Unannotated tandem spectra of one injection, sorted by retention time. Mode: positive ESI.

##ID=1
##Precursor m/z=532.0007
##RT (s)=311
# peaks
• 133.0849=100
• 177.1116=88
• 221.1373=78
• 243.1488=57
• 102.0663=41
• 199.1254=39
• 155.0986=36
• 265.1645=35
• 526.3237=26
• 532.0005=26
• 146.0928=22
• 300.1922=20
• 230.1513=18
• 353.2163=17
• 309.1938=17
• 287.1771=17
• 285.8518=15
• 131.0683=14
$$$$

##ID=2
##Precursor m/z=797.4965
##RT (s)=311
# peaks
• 797.4987=100
• 133.0859=27
• 177.1130=27
• 124.0782=8
• 199.1209=7
• 789.4882=7
• 155.0976=7
• 788.9870=6
• 102.0665=4
• 134.0892=4
• 168.1102=4
• 221.1369=4
• 309.1913=4
• 146.0922=3
• 178.1182=3
• 441.2746=3
• 131.0707=3
• 222.1347=3
$$$$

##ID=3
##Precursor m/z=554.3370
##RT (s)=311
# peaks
• 546.6762=100
• 547.0110=80
• 133.0853=72
• 177.1115=52
• 540.9998=40
• 552.3500=34
• 552.6847=31
• 541.3345=30
• 221.1375=28
• 547.3440=26
• 102.0666=21
• 124.0801=18
• 243.1504=18
• 541.6696=17
• 547.6775=15
• 199.1243=14
• 265.1635=14
• 295.6897=12
$$$$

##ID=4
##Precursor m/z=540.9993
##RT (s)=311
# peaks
• 133.0851=100
• 177.1111=75
• 221.1372=53
• 532.6700=47
• 199.1238=34
• 265.1636=28
• 532.3367=28
• 531.9999=26
• 102.0657=25
• 526.9908=24
• 243.1483=24
• 533.6516=21
• 124.0797=18
• 155.0982=17
• 526.6573=17
• 526.3247=17
• 533.0011=15
• 538.3456=14
$$$$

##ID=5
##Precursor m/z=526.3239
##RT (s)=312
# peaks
• 133.0853=100
• 177.1111=82
• 221.1362=41
• 102.0672=33
• 517.9933=30
• 243.1501=29
• 199.1239=29
• 124.0783=27
• 518.9807=24
• 265.1628=23
• 155.0960=23
• 512.6514=23
• 512.3171=21
• 517.3240=19
• 511.9811=19
• 517.6557=16
• 397.2454=16
• 353.2184=15
$$$$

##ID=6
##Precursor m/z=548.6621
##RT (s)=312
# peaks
• 133.0856=100
• 546.6768=100
• 177.1115=80
• 221.1381=56
• 541.0006=56
• 547.0096=53
• 243.1501=41
• 199.1240=38
• 124.0794=33
• 102.0665=27
• 265.1637=26
• 541.3328=22
• 295.6904=22
• 155.0972=20
• 300.1912=19
• 146.0931=17
• 309.1910=16
• 314.8629=13
$$$$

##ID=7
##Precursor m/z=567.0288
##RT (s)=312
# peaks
• 561.3517=100
• 561.6861=95
• 133.0861=86
• 567.0278=49
• 177.1118=46
• 562.0209=41
• 102.0673=32
• 124.0803=28
• 555.6762=24
• 556.0116=23
• 221.1378=22
• 562.3545=13
• 155.0983=12
• 556.3446=12
• 243.1514=11
• 199.1241=11
• 146.0928=10
• 265.1642=9
$$$$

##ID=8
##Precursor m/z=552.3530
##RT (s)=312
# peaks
• 547.0110=100
• 546.6771=96
• 133.0855=71
• 177.1114=56
• 547.3433=43
• 221.1382=42
• 540.9997=41
• 552.3509=39
• 541.3348=32
• 102.0668=23
• 243.1500=22
• 124.0799=20
• 547.6772=18
• 541.6677=18
• 199.1244=16
• 265.1637=16
• 295.6904=12
• 548.3269=11
$$$$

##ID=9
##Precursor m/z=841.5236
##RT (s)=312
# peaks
• 841.5241=100
• 133.0864=38
• 177.1127=36
• 155.0990=15
• 175.0954=11
• 146.0923=10
• 199.1269=10
• 833.0158=9
• 221.1369=9
• 134.0881=9
• 102.0662=7
• 124.0781=6
• 219.1235=5
• 166.0917=5
• 131.0683=4
• 117.0881=4
• 144.0754=3
• 833.5167=3
$$$$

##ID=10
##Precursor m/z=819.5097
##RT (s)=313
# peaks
• 819.5110=100
• 133.0853=34
• 177.1122=28
• 155.0975=13
• 124.0808=7
• 168.1052=6
• 221.1351=6
• 199.1219=6
• 811.4974=5
• 265.1554=5
• 144.0746=5
• 178.1142=4
• 812.0074=4
• 810.9894=4
• 203.1211=4
• 353.2150=4
• 134.0889=4
• 309.1876=3
$$$$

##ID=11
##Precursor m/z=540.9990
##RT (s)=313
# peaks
• 133.0850=100
• 177.1115=70
• 221.1384=59
• 243.1494=45
• 199.1247=43
• 532.6677=40
• 531.9966=37
• 532.3347=31
• 526.9962=27
• 526.6566=26
• 155.0973=25
• 102.0659=25
• 124.0779=23
• 309.1895=20
• 538.3350=18
• 295.6896=18
• 265.1649=17
• 539.3306=16
$$$$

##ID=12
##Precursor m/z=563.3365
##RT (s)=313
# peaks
• 561.3516=100
• 133.0857=90
• 177.1114=64
• 561.6865=49
• 555.6751=37
• 221.1370=31
• 556.0120=26
• 124.0803=24
• 243.1507=23
• 265.1640=23
• 102.0672=21
• 199.1250=17
• 295.6905=15
• 155.0977=15
• 353.2159=11
• 317.7033=10
• 300.1917=10
• 344.2184=9
$$$$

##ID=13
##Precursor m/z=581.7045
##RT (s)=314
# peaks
• 576.0282=100
• 576.3624=99
• 133.0859=74
• 581.7042=58
• 576.6959=44
• 177.1119=39
• 102.0671=35
• 570.3506=25
• 124.0798=24
• 221.1371=20
• 570.6859=20
• 577.0300=20
• 146.0930=18
• 571.0206=15
• 155.0980=13
• 265.1644=9
• 199.1240=8
• 578.0123=8
$$$$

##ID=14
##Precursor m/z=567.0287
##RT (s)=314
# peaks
• 561.3523=100
• 561.6861=98
• 133.0854=97
• 567.0287=63
• 562.0214=54
• 177.1122=51
• 221.1376=34
• 555.6760=31
• 556.0096=29
• 102.0668=24
• 124.0796=23
• 155.0982=17
• 562.3542=16
• 243.1513=14
• 556.3434=14
• 199.1246=14
• 265.1635=13
• 563.0075=11
$$$$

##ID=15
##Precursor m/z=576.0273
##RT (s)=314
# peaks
• 133.0856=100
• 177.1110=100
• 221.1380=64
• 265.1638=38
• 576.0255=36
• 243.1506=35
• 124.0793=32
• 570.3516=27
• 102.0661=25
• 155.0973=25
• 570.6834=25
• 199.1247=24
• 295.6898=19
• 571.0205=18
• 146.0916=18
• 397.2410=17
• 252.1637=16
• 353.2169=15
$$$$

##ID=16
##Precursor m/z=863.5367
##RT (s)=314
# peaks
• 863.5349=100
• 133.0860=38
• 177.1115=29
• 221.1375=12
• 155.1000=11
• 199.1230=11
• 124.0784=7
• 855.5229=6
• 146.0940=6
• 131.0689=5
• 855.0259=5
• 265.1633=5
• 175.0945=5
• 309.1935=5
• 243.1496=4
• 102.0641=4
• 219.1236=4
• 117.0922=4
$$$$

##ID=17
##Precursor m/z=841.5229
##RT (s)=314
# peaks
• 841.5205=100
• 133.0848=81
• 177.1119=45
• 221.1368=16
• 833.5096=12
• 199.1241=11
• 131.0691=10
• 155.0988=10
• 102.0660=10
• 134.0884=9
• 832.9892=8
• 175.0961=7
• 243.1458=7
• 146.0936=6
• 144.0728=6
• 309.1931=6
• 431.2739=6
$$$$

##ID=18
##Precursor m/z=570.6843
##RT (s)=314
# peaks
• 133.0856=100
• 177.1122=63
• 561.6877=61
• 221.1372=53
• 562.3547=39
• 562.0216=34
• 567.3597=31
• 102.0658=28
• 265.1637=27
• 155.0970=24
• 556.0114=24
• 567.6948=23
• 563.0037=18
• 569.0172=18
• 568.6812=18
• 199.1232=18
• 243.1502=16
• 563.3348=15
$$$$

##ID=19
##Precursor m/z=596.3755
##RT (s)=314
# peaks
• 591.0369=100
• 590.7028=99
• 596.3778=87
• 133.0858=64
• 591.3705=47
• 177.1124=36
• 124.0797=22
• 591.7033=20
• 585.0246=19
• 102.0664=18
• 221.1373=17
• 585.3616=16
• 155.0976=12
• 585.6959=11
• 592.6887=9
• 295.6892=9
• 592.3547=9
• 146.0928=9
$$$$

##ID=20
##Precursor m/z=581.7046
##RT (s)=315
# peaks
• 576.3624=100
• 576.0286=90
• 133.0860=68
• 581.7035=60
• 576.6958=59
• 177.1119=32
• 570.3501=24
• 570.6861=23
• 124.0802=22
• 221.1385=22
• 102.0665=19
• 571.0202=15
• 577.0288=14
• 155.0982=11
• 577.6766=11
• 265.1650=11
• 199.1247=10
• 146.0931=9
$$$$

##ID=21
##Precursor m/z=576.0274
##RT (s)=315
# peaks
• 133.0859=100
• 177.1118=69
• 221.1378=62
• 243.1513=57
• 576.0284=49
• 102.0663=36
• 570.3497=33
• 199.1236=33
• 295.6906=27
• 265.1663=26
• 570.6868=22
• 124.0802=20
• 270.8415=17
• 155.0969=17
• 317.6989=16
• 571.0151=16
• 349.8891=16
• 300.1890=15
$$$$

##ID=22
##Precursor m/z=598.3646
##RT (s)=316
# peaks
• 590.7030=100
• 596.3785=95
• 591.0380=78
• 596.7134=74
• 133.0865=73
• 177.1129=47
• 591.3723=44
• 102.0679=28
• 124.0807=25
• 585.0262=20
• 591.7046=17
• 221.1379=16
• 146.0934=15
• 585.3616=14
• 155.0990=12
• 585.6957=9
• 265.1635=9
• 598.3657=8
$$$$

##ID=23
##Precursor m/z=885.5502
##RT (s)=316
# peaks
• 885.5510=100
• 133.0851=57
• 177.1116=37
• 124.0796=13
• 221.1391=12
• 155.0973=12
• 102.0649=10
• 265.1657=10
• 877.5411=9
• 175.0984=8
• 161.1172=8
• 353.2214=6
• 131.0716=6
• 146.0941=6
• 309.1983=6
• 168.1041=5
• 222.1419=5
• 199.1290=5
$$$$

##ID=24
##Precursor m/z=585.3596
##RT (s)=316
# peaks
• 133.0855=100
• 177.1126=98
• 576.6958=69
• 582.0375=50
• 221.1371=49
• 576.3629=43
• 577.6804=38
• 577.0294=34
• 582.3715=33
• 243.1489=32
• 583.6915=32
• 102.0666=30
• 570.6877=29
• 199.1240=26
• 124.0797=26
• 582.7042=25
• 571.0151=25
• 583.3530=24
$$$$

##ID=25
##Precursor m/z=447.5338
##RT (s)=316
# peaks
• 430.3314=100
• 177.1111=27
• 431.3321=25
• 133.0845=22
• 221.1369=17
• 199.1248=16
• 265.1641=14
• 273.2216=12
• 155.0985=11
• 428.3144=11
• 168.1080=9
• 146.0909=8
• 243.1517=8
• 212.1324=8
• 309.1905=7
• 161.1307=6
• 300.1885=6
• 429.3230=6
$$$$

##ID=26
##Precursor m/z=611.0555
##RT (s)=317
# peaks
• 611.0541=100
• 605.7140=83
• 605.3784=79
• 133.0864=68
• 606.0483=53
• 177.1123=43
• 102.0675=28
• 124.0803=23
• 606.3807=17
• 221.1381=13
• 599.7018=13
• 155.0985=12
• 600.0361=12
• 146.0933=11
• 600.3710=8
• 265.1646=7
• 607.0297=5
• 243.1512=5
$$$$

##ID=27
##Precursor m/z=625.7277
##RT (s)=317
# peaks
• 625.7302=100
• 620.3887=78
• 133.0857=75
• 620.0541=66
• 620.7217=35
• 177.1122=23
• 102.0670=20
• 621.0558=16
• 124.0797=12
• 146.0919=11
• 614.3791=10
• 614.7120=10
• 621.7059=9
• 221.1369=9
• 155.0985=8
• 295.6905=6
• 615.0428=6
• 243.1484=5
$$$$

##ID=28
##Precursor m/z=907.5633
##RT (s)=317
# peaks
• 907.5652=100
• 177.1118=79
• 133.0852=67
• 221.1365=26
• 155.0989=17
• 146.0914=14
• 102.0634=12
• 199.1239=12
• 178.1182=10
• 168.1041=9
• 124.0772=9
• 353.2203=8
• 283.1789=7
• 899.5491=7
• 326.2207=7
• 175.0961=7
• 188.0981=7
• 899.0580=6
$$$$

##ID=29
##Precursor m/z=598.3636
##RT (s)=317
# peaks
• 590.7043=100
• 596.3783=88
• 133.0857=66
• 591.0371=64
• 596.7123=56
• 177.1124=48
• 591.3733=40
• 124.0801=23
• 102.0668=22
• 221.1377=18
• 585.0264=18
• 591.7059=14
• 585.3597=14
• 155.0976=12
• 146.0930=11
• 295.6917=11
• 243.1500=10
• 598.3632=10
$$$$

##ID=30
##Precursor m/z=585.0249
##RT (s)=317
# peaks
• 133.0858=100
• 177.1116=77
• 576.3607=69
• 221.1367=63
• 576.0246=54
• 582.0342=52
• 576.6931=43
• 582.3677=35
• 102.0667=31
• 581.7025=31
• 577.0343=25
• 124.0798=24
• 265.1634=23
• 155.0976=21
• 295.6882=20
• 577.3683=19
• 199.1234=19
• 243.1497=19
$$$$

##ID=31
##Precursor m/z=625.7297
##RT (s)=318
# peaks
• 625.7291=100
• 620.3885=64
• 133.0862=64
• 620.0528=61
• 620.7218=29
• 177.1118=29
• 124.0798=20
• 102.0668=16
• 621.0565=13
• 146.0927=11
• 614.7105=10
• 155.0983=10
• 614.3763=8
• 221.1374=7
• 621.7093=5
• 621.3862=5
• 243.1502=4
• 134.0889=4
$$$$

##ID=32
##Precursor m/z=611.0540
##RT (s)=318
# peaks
• 605.7119=100
• 611.0537=81
• 133.0857=79
• 605.3770=79
• 606.0460=41
• 177.1115=37
• 102.0664=24
• 124.0801=24
• 221.1383=15
• 599.7017=15
• 606.3776=15
• 600.0347=13
• 146.0932=13
• 155.0980=12
• 243.1504=11
• 199.1248=10
• 265.1626=7
• 606.7133=7
$$$$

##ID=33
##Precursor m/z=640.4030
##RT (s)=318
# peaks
• 640.4053=100
• 635.0632=53
• 634.7286=50
• 133.0855=48
• 635.3977=29
• 177.1113=18
• 102.0665=12
• 124.0794=11
• 635.7305=11
• 155.0980=8
• 221.1371=7
• 629.3845=6
• 146.0925=5
• 629.0517=5
• 636.0634=4
• 636.3864=4
• 199.1234=3
• 636.7106=3
$$$$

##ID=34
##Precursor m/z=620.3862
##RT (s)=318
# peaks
• 133.0851=100
• 177.1115=55
• 102.0661=51
• 124.0793=43
• 221.1366=35
• 620.3889=28
• 614.7142=20
• 265.1635=19
• 146.0933=18
• 155.0976=17
• 614.3743=17
• 243.1511=15
• 309.1892=13
• 295.6876=12
• 175.0949=11
• 349.8936=10
• 335.2130=10
• 199.1229=9
$$$$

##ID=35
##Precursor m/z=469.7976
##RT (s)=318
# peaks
• 177.1109=100
• 133.0858=94
• 221.1375=61
• 243.1501=57
• 199.1244=54
• 155.0983=50
• 265.1634=32
• 309.1927=26
• 168.1051=22
• 124.0783=22
• 102.0689=20
• 178.1148=18
• 353.2148=17
• 287.1814=17
• 146.0911=17
• 300.1860=17
• 371.2263=14
• 252.1642=14
$$$$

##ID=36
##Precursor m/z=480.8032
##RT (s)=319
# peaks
• 177.1115=100
• 133.0857=87
• 221.1377=81
• 243.1494=60
• 199.1240=50
• 155.0978=33
• 265.1640=33
• 102.0670=26
• 124.0801=22
• 146.0928=21
• 295.6886=19
• 287.1743=18
• 353.2192=14
• 317.7002=14
• 270.8394=12
• 309.1918=12
• 300.1899=11
• 397.2390=10
$$$$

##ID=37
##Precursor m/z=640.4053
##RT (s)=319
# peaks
• 640.4045=100
• 133.0862=52
• 634.7287=47
• 635.0643=47
• 635.3980=34
• 177.1120=26
• 102.0673=19
• 124.0806=14
• 635.7297=12
• 155.0982=11
• 146.0934=9
• 221.1377=9
• 629.0519=6
• 636.3841=6
• 629.3861=5
• 131.0689=4
• 199.1245=4
• 629.7184=3
$$$$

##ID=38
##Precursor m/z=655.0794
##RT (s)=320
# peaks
• 655.0808=100
• 649.4036=41
• 649.7380=38
• 133.0858=37
• 650.0728=25
• 177.1115=22
• 102.0665=13
• 124.0797=11
• 650.4067=10
• 155.0981=8
• 221.1386=8
• 146.0931=7
• 643.7252=6
• 644.0607=4
• 650.7429=3
• 295.6898=3
• 199.1248=3
• 131.0692=3
$$$$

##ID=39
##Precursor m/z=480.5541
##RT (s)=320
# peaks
• 177.1114=100
• 133.0856=76
• 221.1376=56
• 199.1235=27
• 124.0792=26
• 155.0970=24
• 265.1639=22
• 243.1515=20
• 102.0662=20
• 353.2183=16
• 146.0914=11
• 178.1176=9
• 175.0986=8
• 295.6901=7
• 317.6972=7
• 212.1330=7
• 190.1204=7
• 371.2272=6
$$$$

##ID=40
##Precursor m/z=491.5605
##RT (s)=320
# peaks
• 133.0852=100
• 177.1118=100
• 221.1375=69
• 243.1497=53
• 199.1249=48
• 265.1638=40
• 102.0668=37
• 124.0811=34
• 155.0976=33
• 146.0922=25
• 309.1917=20
• 300.1913=18
• 287.1769=14
• 353.2156=13
• 168.1052=12
• 317.7016=12
• 397.2401=12
• 270.8367=10
$$$$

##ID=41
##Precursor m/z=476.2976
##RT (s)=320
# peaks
• 177.1108=100
• 221.1367=86
• 133.0848=75
• 199.1242=35
• 243.1503=33
• 155.0977=26
• 102.0661=25
• 124.0801=22
• 168.1054=19
• 265.1634=17
• 178.1157=13
• 309.1898=13
• 353.2164=12
• 287.1756=12
• 295.6896=12
• 146.0932=11
• 397.2380=11
• 270.8375=10
$$$$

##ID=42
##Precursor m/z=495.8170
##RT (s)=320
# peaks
• 177.1118=100
• 133.0858=88
• 221.1372=55
• 265.1631=43
• 199.1243=40
• 102.0666=37
• 243.1508=34
• 124.0799=27
• 487.3031=23
• 155.0982=21
• 295.6917=16
• 146.0922=15
• 487.5562=15
• 270.8377=15
• 300.1886=15
• 309.1911=14
• 487.8049=13
• 353.2159=12
$$$$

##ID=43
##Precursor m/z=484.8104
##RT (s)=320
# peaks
• 133.0854=100
• 221.1379=89
• 177.1118=89
• 243.1499=51
• 199.1245=45
• 265.1637=45
• 155.0972=30
• 124.0799=30
• 102.0665=26
• 309.1898=21
• 146.0933=17
• 300.1918=17
• 256.1656=16
• 353.2158=16
• 317.7039=15
• 295.6922=14
• 287.1776=13
• 415.2536=12
$$$$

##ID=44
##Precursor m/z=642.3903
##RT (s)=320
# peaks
• 640.4045=100
• 640.7381=76
• 634.7275=56
• 133.0856=53
• 635.0625=42
• 635.3967=32
• 177.1118=25
• 155.0981=16
• 102.0667=14
• 124.0797=14
• 635.7318=12
• 642.3890=11
• 221.1374=10
• 629.3829=8
• 265.1639=7
• 146.0938=6
• 243.1493=5
• 629.0493=5
$$$$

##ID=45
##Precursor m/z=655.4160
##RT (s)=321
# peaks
• 655.4159=100
• 133.0863=58
• 649.7391=53
• 649.4053=43
• 650.0724=23
• 177.1122=22
• 124.0801=19
• 102.0678=17
• 155.0988=11
• 146.0933=10
• 221.1380=9
• 650.4059=7
• 199.1235=6
• 134.0889=5
• 643.7319=5
• 131.0701=5
• 265.1627=4
• 644.0630=4
$$$$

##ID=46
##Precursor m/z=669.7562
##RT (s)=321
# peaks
• 669.7575=100
• 133.0858=37
• 664.0815=32
• 664.4155=28
• 664.7476=20
• 177.1120=17
• 124.0802=12
• 102.0667=8
• 665.0807=8
• 155.0984=7
• 146.0931=6
• 221.1385=6
• 199.1249=3
• 666.0641=3
• 665.7352=3
• 265.1632=3
• 658.7397=2
• 665.4146=2
$$$$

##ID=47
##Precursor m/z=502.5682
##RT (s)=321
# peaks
• 177.1120=100
• 133.0856=94
• 221.1376=87
• 243.1501=43
• 199.1248=38
• 155.0982=37
• 265.1645=36
• 124.0802=28
• 146.0931=25
• 102.0675=23
• 295.6907=22
• 309.1889=21
• 300.1880=17
• 256.1643=15
• 353.2171=14
• 285.8490=12
• 230.1567=11
• 270.8373=11
$$$$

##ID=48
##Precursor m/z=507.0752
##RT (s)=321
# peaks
• 133.0862=100
• 177.1121=83
• 221.1384=47
• 102.0679=42
• 124.0802=31
• 199.1244=25
• 265.1649=25
• 243.1512=24
• 498.5620=22
• 155.0989=21
• 498.3114=19
• 146.0929=16
• 309.1904=13
• 295.6908=12
• 502.8184=11
• 270.8398=11
• 502.5672=9
• 314.8656=9
$$$$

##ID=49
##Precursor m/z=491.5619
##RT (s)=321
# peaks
• 177.1110=100
• 133.0855=92
• 221.1372=55
• 243.1513=52
• 155.0982=50
• 199.1246=50
• 265.1635=43
• 102.0667=31
• 124.0787=24
• 146.0943=19
• 168.1050=18
• 353.2170=15
• 397.2402=15
• 285.8491=13
• 175.0936=12
• 212.1315=12
• 271.1730=11
• 309.1908=11
$$$$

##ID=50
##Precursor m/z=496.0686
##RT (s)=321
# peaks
• 177.1113=100
• 133.0855=94
• 221.1385=65
• 199.1240=41
• 243.1519=37
• 102.0671=30
• 265.1636=27
• 124.0804=26
• 155.0977=24
• 146.0929=19
• 487.3036=14
• 295.6895=14
• 353.2159=13
• 256.1630=12
• 309.1921=12
• 270.8387=12
• 252.1643=11
• 397.2421=11
$$$$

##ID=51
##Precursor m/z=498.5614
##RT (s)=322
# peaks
• 177.1120=100
• 133.0857=82
• 221.1382=58
• 243.1498=56
• 199.1238=37
• 102.0668=33
• 265.1643=30
• 124.0795=26
• 155.0979=22
• 309.1892=21
• 146.0939=17
• 353.2155=14
• 317.7037=13
• 300.1909=12
• 314.8654=11
• 295.6909=11
• 287.1773=10
• 168.1065=10
$$$$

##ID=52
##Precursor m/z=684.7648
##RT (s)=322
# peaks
• 684.7654=100
• 133.0861=52
• 678.7531=26
• 679.0887=26
• 177.1113=25
• 679.4234=15
• 102.0664=13
• 124.0800=13
• 155.0978=9
• 221.1364=8
• 679.7568=8
• 146.0929=8
• 199.1244=5
• 117.0903=4
• 134.0892=3
• 131.0699=3
• 680.7380=3
• 175.0952=3
$$$$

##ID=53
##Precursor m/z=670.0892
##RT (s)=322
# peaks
• 670.0897=100
• 133.0850=37
• 664.0800=33
• 664.4144=29
• 177.1114=21
• 664.7477=18
• 102.0670=10
• 124.0800=9
• 146.0925=7
• 221.1377=7
• 155.0989=6
• 665.0824=6
• 665.7318=4
• 168.1052=3
• 199.1235=3
• 658.3987=3
• 265.1663=3
• 658.7361=3
$$$$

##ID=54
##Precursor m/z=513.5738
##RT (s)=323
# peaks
• 133.0853=100
• 177.1110=94
• 221.1381=68
• 199.1241=35
• 243.1506=33
• 102.0662=24
• 265.1626=22
• 124.0799=22
• 155.0970=21
• 146.0921=18
• 168.1070=16
• 353.2156=15
• 314.8653=15
• 309.1881=12
• 300.1901=11
• 190.1193=11
• 295.6890=11
• 270.8390=11
$$$$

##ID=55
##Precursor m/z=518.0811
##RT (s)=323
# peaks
• 133.0849=100
• 177.1117=100
• 221.1373=61
• 102.0660=39
• 243.1508=33
• 265.1631=32
• 124.0797=31
• 199.1241=26
• 509.5682=24
• 155.0988=21
• 509.3175=20
• 300.1888=20
• 295.6898=16
• 146.0934=16
• 513.5733=14
• 309.1898=13
• 514.0761=13
• 314.8657=13
$$$$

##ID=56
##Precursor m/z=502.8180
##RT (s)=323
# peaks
• 177.1111=100
• 133.0850=91
• 221.1375=75
• 243.1502=42
• 155.0977=39
• 199.1239=37
• 124.0809=35
• 265.1647=33
• 102.0661=30
• 168.1072=20
• 397.2424=19
• 295.6862=16
• 353.2135=15
• 146.0937=14
• 287.1759=13
• 300.1866=12
• 270.8404=12
• 134.0883=11
$$$$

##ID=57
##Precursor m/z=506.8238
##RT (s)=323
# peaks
• 133.0854=100
• 177.1117=98
• 221.1379=73
• 243.1502=45
• 199.1235=42
• 102.0668=40
• 124.0794=28
• 265.1642=28
• 155.0980=26
• 498.3130=21
• 498.5609=20
• 295.6891=20
• 146.0931=19
• 498.8111=18
• 300.1893=15
• 353.2156=14
• 314.8640=13
• 309.1890=13
$$$$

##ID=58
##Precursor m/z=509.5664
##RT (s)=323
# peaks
• 177.1109=100
• 133.0853=99
• 221.1373=68
• 243.1487=50
• 199.1237=39
• 265.1630=38
• 102.0667=37
• 124.0803=30
• 155.0981=29
• 146.0920=20
• 309.1894=19
• 295.6898=16
• 353.2142=16
• 300.1905=15
• 498.5598=15
• 168.1065=15
• 274.1779=14
• 270.8375=14
$$$$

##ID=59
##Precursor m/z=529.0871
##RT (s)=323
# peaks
• 133.0856=100
• 177.1119=80
• 221.1376=46
• 102.0666=36
• 520.3236=36
• 124.0797=35
• 520.5752=29
• 265.1632=29
• 243.1501=29
• 199.1246=26
• 524.8289=25
• 520.8235=24
• 524.5792=22
• 146.0924=19
• 525.0810=18
• 155.0980=18
• 295.6888=16
• 300.1902=15
$$$$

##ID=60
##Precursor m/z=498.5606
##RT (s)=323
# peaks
• 177.1116=100
• 133.0860=77
• 221.1369=65
• 155.0979=54
• 199.1240=48
• 124.0794=32
• 243.1498=31
• 265.1613=29
• 102.0663=26
• 168.1037=16
• 295.6885=15
• 314.8623=12
• 146.0931=12
• 256.1634=11
• 252.1653=11
• 270.8401=10
• 317.7019=10
• 353.2154=10
$$$$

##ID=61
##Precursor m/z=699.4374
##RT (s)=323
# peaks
• 699.4407=100
• 133.0856=39
• 693.7641=23
• 177.1112=23
• 693.4298=21
• 694.0980=14
• 155.0980=10
• 102.0668=10
• 124.0791=10
• 221.1367=7
• 146.0928=7
• 694.4324=6
• 175.0950=4
• 168.1052=4
• 134.0894=2
• 694.7637=2
• 687.7503=2
• 199.1240=2
$$$$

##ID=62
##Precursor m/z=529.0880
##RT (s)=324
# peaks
• 133.0857=100
• 177.1114=84
• 102.0669=42
• 221.1369=39
• 124.0797=38
• 265.1642=27
• 199.1254=24
• 520.3236=23
• 243.1504=22
• 524.8307=21
• 520.5739=21
• 520.8228=19
• 155.0975=17
• 146.0925=16
• 524.5794=16
• 295.6896=13
• 309.1896=12
• 353.2151=11
$$$$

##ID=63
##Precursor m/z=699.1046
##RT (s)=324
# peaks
• 699.1043=100
• 133.0851=41
• 693.4272=21
• 177.1111=20
• 693.7623=20
• 124.0794=14
• 694.0944=12
• 155.0972=10
• 102.0661=9
• 694.4283=9
• 146.0919=7
• 221.1383=6
• 117.0897=3
• 131.0681=3
• 265.1638=3
• 178.1141=3
• 694.7629=3
• 168.1032=3
$$$$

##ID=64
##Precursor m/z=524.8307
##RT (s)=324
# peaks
• 133.0857=100
• 177.1117=77
• 221.1371=52
• 102.0669=51
• 124.0801=36
• 243.1503=33
• 265.1635=28
• 199.1234=27
• 146.0917=26
• 155.0985=18
• 300.1893=15
• 295.6925=15
• 168.1062=11
• 314.8646=10
• 309.1891=10
• 520.3208=10
• 353.2155=9
• 270.8389=9
$$$$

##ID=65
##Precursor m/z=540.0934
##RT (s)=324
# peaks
• 133.0855=100
• 177.1116=76
• 221.1373=45
• 102.0665=36
• 531.5795=35
• 124.0800=35
• 535.5864=32
• 535.8365=31
• 531.3288=29
• 531.8303=25
• 243.1504=24
• 536.0872=21
• 265.1634=21
• 199.1236=17
• 146.0923=17
• 155.0977=16
• 295.6893=13
• 536.3384=12
$$$$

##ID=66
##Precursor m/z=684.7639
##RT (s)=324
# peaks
• 684.7626=100
• 133.0851=54
• 679.0872=40
• 678.7514=35
• 177.1109=33
• 679.4211=20
• 155.0988=19
• 124.0799=15
• 679.7527=14
• 102.0664=10
• 221.1370=10
• 146.0935=8
• 168.1052=8
• 680.0893=7
• 265.1642=5
• 199.1228=5
• 134.0873=5
• 680.3994=5
$$$$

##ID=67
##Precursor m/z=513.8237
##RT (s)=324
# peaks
• 177.1113=100
• 133.0847=96
• 221.1368=79
• 199.1232=56
• 243.1505=51
• 124.0795=45
• 155.0974=44
• 265.1631=34
• 102.0666=30
• 295.6897=23
• 509.3135=22
• 309.1889=18
• 353.2169=18
• 270.8368=17
• 300.1860=17
• 146.0929=17
• 285.8448=15
• 317.7003=14
$$$$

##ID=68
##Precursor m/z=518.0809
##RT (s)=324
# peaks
• 133.0852=100
• 177.1111=83
• 221.1370=55
• 265.1633=48
• 243.1499=37
• 102.0667=36
• 199.1232=32
• 155.0977=25
• 124.0797=24
• 509.3146=19
• 309.1890=16
• 146.0916=16
• 270.8398=15
• 509.5662=14
• 353.2134=14
• 513.5707=13
• 300.1914=13
• 287.1758=13
$$$$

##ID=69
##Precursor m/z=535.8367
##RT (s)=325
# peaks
• 133.0851=100
• 177.1110=91
• 221.1375=70
• 124.0794=40
• 199.1242=39
• 102.0664=38
• 243.1501=38
• 265.1631=35
• 531.3300=25
• 146.0926=24
• 155.0978=23
• 270.8361=21
• 295.6881=21
• 300.1892=19
• 309.1911=18
• 314.8622=14
• 535.8375=13
• 353.2151=13
$$$$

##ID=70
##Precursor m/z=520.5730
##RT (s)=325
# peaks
• 177.1116=100
• 133.0850=80
• 221.1378=65
• 243.1495=36
• 265.1635=31
• 102.0661=31
• 199.1230=25
• 124.0791=24
• 155.0969=23
• 146.0915=18
• 509.5668=16
• 509.8170=13
• 256.1648=12
• 309.1914=11
• 285.8478=11
• 270.8401=10
• 300.1879=9
• 353.2149=9
$$$$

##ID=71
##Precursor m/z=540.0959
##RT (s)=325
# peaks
• 133.0854=100
• 177.1118=78
• 221.1376=51
• 102.0669=43
• 535.5876=35
• 124.0800=30
• 531.5812=28
• 531.3290=27
• 199.1248=25
• 265.1632=24
• 155.0980=24
• 535.8369=23
• 243.1510=23
• 536.0883=17
• 146.0923=17
• 300.1893=17
• 531.8308=17
• 314.8632=14
$$$$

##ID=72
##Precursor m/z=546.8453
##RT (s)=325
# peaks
• 133.0850=100
• 221.1372=77
• 177.1121=72
• 102.0676=39
• 265.1644=32
• 243.1488=32
• 124.0803=31
• 199.1234=31
• 155.0976=29
• 542.3362=27
• 295.6900=18
• 300.1905=18
• 317.7014=18
• 270.8392=16
• 546.8488=16
• 146.0925=16
• 256.1615=16
• 314.8648=14
$$$$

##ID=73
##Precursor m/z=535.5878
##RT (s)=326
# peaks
• 177.1111=100
• 133.0850=80
• 221.1379=67
• 199.1247=41
• 265.1628=36
• 243.1497=36
• 155.0982=34
• 102.0662=33
• 309.1902=28
• 124.0800=26
• 295.6896=19
• 146.0930=18
• 300.1891=13
• 274.1796=11
• 535.5886=11
• 531.8307=10
• 256.1632=9
• 287.1752=9
$$$$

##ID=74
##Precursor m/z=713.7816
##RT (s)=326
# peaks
• 713.7811=100
• 133.0858=45
• 177.1120=32
• 708.4401=27
• 708.1038=23
• 708.7700=15
• 124.0797=14
• 102.0663=12
• 155.0982=11
• 146.0928=9
• 221.1373=7
• 709.1030=6
• 168.1080=5
• 199.1225=5
• 243.1497=4
• 113.0604=3
• 117.0896=3
• 709.4384=3
$$$$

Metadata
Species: Homo sapiens
Mass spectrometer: maXis
Study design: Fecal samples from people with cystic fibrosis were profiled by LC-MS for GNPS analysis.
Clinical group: cystic fibrosis
Material: feces
Title: CF Fecal study
